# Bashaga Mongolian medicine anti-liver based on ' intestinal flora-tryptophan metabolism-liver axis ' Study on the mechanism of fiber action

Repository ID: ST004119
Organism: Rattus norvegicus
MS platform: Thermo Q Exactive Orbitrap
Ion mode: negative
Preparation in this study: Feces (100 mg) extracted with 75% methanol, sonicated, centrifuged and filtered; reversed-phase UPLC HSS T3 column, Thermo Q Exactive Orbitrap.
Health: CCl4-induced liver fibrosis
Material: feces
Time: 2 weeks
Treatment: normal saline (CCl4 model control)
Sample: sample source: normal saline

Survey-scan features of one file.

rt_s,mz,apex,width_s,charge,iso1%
152,320.0989,2.1e5,15,-,-
152,289.1407,2.0e5,13,-,-
152,781.2252,2.0e5,10,-,-
152,287.9820,1.9e5,10,-,-
152,281.0338,1.8e5,13,-,-
152,423.0610,1.8e5,10,-,-
152,357.0501,1.7e5,13,-,-
152,152.0343,1.6e5,8,-,-
152,274.1047,1.6e5,8,-,-
152,180.0659,1.5e5,15,-,-
152,234.0076,1.5e5,13,-,-
152,313.1408,1.4e5,10,-,-
152,234.0982,1.4e5,13,-,-
152,282.0845,1.4e5,13,-,-
152,120.0443,1.4e5,11,-,-
152,260.0777,1.3e5,17,-,-
152,170.0451,1.2e5,21,-,-
152,515.1253,1.0e5,8,-,-
152,216.0510,9.5e4,15,-,-
152,243.1350,8.7e4,13,-,-
152,195.0327,7.5e4,13,-,-
152,321.0754,7.4e4,17,-,-
152,191.0556,6.8e4,15,-,-
152,301.1407,5.3e4,30,-,-
152,330.1307,5.2e4,10,-,-
154,259.1300,3.5e5,13,-,-
154,230.0668,3.4e5,13,-,-
154,267.0737,3.3e5,11,-,-
154,227.0671,3.2e5,13,-,-
154,261.0440,3.1e5,8,-,-
154,200.0559,2.7e5,17,-,-
154,204.9808,2.7e5,8,-,-
154,157.9908,2.7e5,8,-,-
154,207.0869,2.7e5,13,-,-
154,321.0289,2.6e5,8,-,-
154,251.0231,2.5e5,15,-,-
154,839.2305,2.3e5,8,-,-
154,770.2831,2.2e5,8,-,-
154,108.0443,2.2e5,11,-,-
154,279.0181,2.1e5,17,-,-
154,254.0782,2.1e5,8,-,-
154,205.0713,2.1e5,11,-,-
154,265.1196,2.1e5,8,-,-
154,355.0997,2.0e5,13,-,-
154,492.1837,2.0e5,8,-,-
154,307.0495,1.9e5,8,-,-
154,677.1779,1.8e5,8,-,-
154,199.9414,1.8e5,11,-,-
154,204.0872,1.8e5,10,-,-
154,221.0122,1.7e5,13,-,-
154,281.9712,1.7e5,8,-,-
154,261.9418,1.7e5,8,-,-
154,248.0234,1.7e5,15,-,-
154,272.0780,1.6e5,15,-,-
154,277.0388,1.6e5,13,-,-
154,223.0279,1.6e5,10,-,-
154,335.0919,1.5e5,15,-,-
154,266.0896,1.5e5,10,-,-
154,340.1514,1.4e5,8,-,-
154,218.0667,1.4e5,10,-,-
154,529.1410,1.4e5,8,-,-
154,250.0391,1.3e5,15,-,-
154,276.0181,1.3e5,8,-,-
154,278.0342,1.3e5,17,-,-
154,265.0390,1.3e5,17,-,-
154,363.1413,1.3e5,8,-,-
154,235.0280,1.2e5,17,-,-
154,243.0986,1.2e5,17,-,-
154,256.0940,1.2e5,13,-,-
154,283.0687,1.2e5,8,-,-
154,247.0283,1.2e5,17,-,-
154,267.0549,1.2e5,13,-,-
154,228.0512,1.2e5,19,-,-
154,273.0732,1.1e5,11,-,-
154,258.0622,1.1e5,11,-,-
154,173.0923,1.1e5,10,-,-
154,210.0879,1.1e5,8,-,-
154,144.0656,1.1e5,15,-,-
154,175.0240,1.1e5,8,-,-
154,253.0024,1.1e5,8,-,-
154,203.0557,1.1e5,15,-,-
154,262.0934,1.1e5,17,-,-
154,315.1201,1.0e5,10,-,-
154,283.1302,1.0e5,13,-,-
154,209.0121,9.9e4,15,-,-
154,257.0780,9.8e4,13,-,-
154,283.0496,9.8e4,10,-,-
154,230.1144,9.7e4,8,-,-
154,253.0389,9.7e4,17,-,-
154,285.1095,9.4e4,19,-,-
154,364.1258,9.1e4,11,-,-
154,323.0916,8.8e4,13,-,-
154,495.1683,8.6e4,8,-,-
154,305.0812,8.6e4,17,-,-
154,308.0447,8.4e4,11,-,-
154,316.1516,8.3e4,13,-,-
154,338.0914,8.2e4,8,-,-
154,347.1462,8.2e4,27,-,-
154,294.0295,8.1e4,10,-,-
154,333.0763,7.9e4,19,-,-
154,246.0620,7.9e4,15,-,-
154,415.1724,7.8e4,15,-,-
154,294.0655,7.7e4,11,-,-
154,343.1150,7.7e4,11,-,-
154,319.0967,7.4e4,13,-,-
154,231.0984,7.2e4,10,-,-
154,302.1359,7.0e4,19,-,-
154,280.0497,7.0e4,8,-,-
154,233.0665,6.9e4,10,-,-
154,225.0514,6.9e4,11,-,-
154,130.0499,6.8e4,13,-,-
154,177.0761,6.7e4,13,-,-
154,273.1460,6.7e4,30,-,-
154,281.1144,6.7e4,17,-,-
154,290.0346,6.6e4,19,-,-
154,270.1098,6.5e4,15,-,-
154,234.0440,6.4e4,19,-,-
154,307.0131,6.4e4,11,-,-
154,157.0133,6.3e4,11,-,-
154,346.1621,6.3e4,15,-,-
154,284.1254,6.3e4,13,-,-
154,323.0995,6.1e4,10,-,-
154,317.0992,6.1e4,10,-,-
154,245.0666,6.1e4,11,-,-
154,313.1045,6.0e4,17,-,-
154,263.0233,5.9e4,17,-,-
154,259.0936,5.8e4,15,-,-
154,383.1207,5.5e4,13,-,-
154,289.1044,5.4e4,15,-,-
154,231.0509,5.1e4,15,-,-
154,341.1357,5.1e4,19,-,-
154,314.0884,5.0e4,17,-,-
154,215.0670,4.9e4,15,-,-
154,112.9981,4.8e4,96,-,-
154,168.0294,4.8e4,19,-,-
154,208.0611,4.8e4,13,-,-
154,335.0447,4.1e4,8,-,-
156,214.0175,2.7e5,8,-,-
156,186.0765,2.6e5,13,-,-
156,262.0393,2.4e5,11,-,-
156,303.1201,2.4e5,15,-,-
156,273.1095,2.3e5,11,-,-
156,161.0447,2.0e5,11,-,-
156,264.9686,1.7e5,11,-,-
156,220.0282,1.6e5,13,-,-
156,255.0988,1.6e5,11,-,-
156,264.0551,1.5e5,11,-,-
156,174.0764,1.5e5,11,-,-
156,214.0717,1.2e5,19,-,-
156,215.1034,1.2e5,13,-,-
156,335.0647,1.1e5,10,-,-
156,295.0494,9.1e4,11,-,-
156,293.0340,7.9e4,15,-,-
156,249.0979,7.9e4,11,-,-
156,255.1350,7.8e4,11,-,-
156,224.0563,7.6e4,32,-,-
156,215.0559,6.9e4,23,-,-
156,382.1179,6.8e4,11,-,-
156,270.0622,6.6e4,11,-,-
156,289.0864,6.1e4,13,-,-
156,185.0450,6.0e4,17,-,-
156,201.0400,5.9e4,13,-,-
156,239.0594,5.9e4,11,-,-
156,136.0393,5.4e4,17,-,-
156,276.1090,5.3e4,21,-,-
156,369.1310,5.3e4,17,-,-
156,344.1830,5.0e4,11,-,-
156,125.0233,4.4e4,25,-,-
156,261.0620,4.4e4,13,-,-
156,347.0918,4.0e4,13,-,-
156,190.0138,3.4e4,49,-,-
159,184.0609,3.8e5,11,-,-
159,287.0889,2.4e5,11,-,-
159,188.0922,2.2e5,15,-,-
159,233.0124,1.8e5,13,-,-
159,138.0187,1.8e5,11,-,-
159,235.1186,1.2e5,11,-,-
159,812.2948,8.8e4,8,-,-
159,317.1358,7.8e4,13,-,-
159,229.0351,7.4e4,11,-,-
159,247.0822,7.4e4,13,-,-
159,288.0549,7.0e4,11,-,-
159,189.0399,7.0e4,15,-,-
159,537.1936,7.0e4,8,-,-
159,256.0829,6.8e4,34,-,-
159,237.0438,6.7e4,19,-,-
159,327.1201,6.6e4,13,-,-
159,288.1093,5.9e4,15,-,-
159,288.0728,5.5e4,13,-,-
159,328.1153,5.5e4,17,-,-
159,323.1714,5.3e4,11,-,-
159,260.0236,5.0e4,23,-,-
159,155.0341,4.5e4,15,-,-
159,337.0603,4.1e4,11,-,-
159,318.0654,3.6e4,17,-,-
161,173.0812,3.6e5,17,-,-
161,295.0859,2.1e5,11,-,-
161,246.0984,1.8e5,11,-,-
161,357.0798,1.7e5,6,-,-
161,173.0448,1.7e5,17,-,-
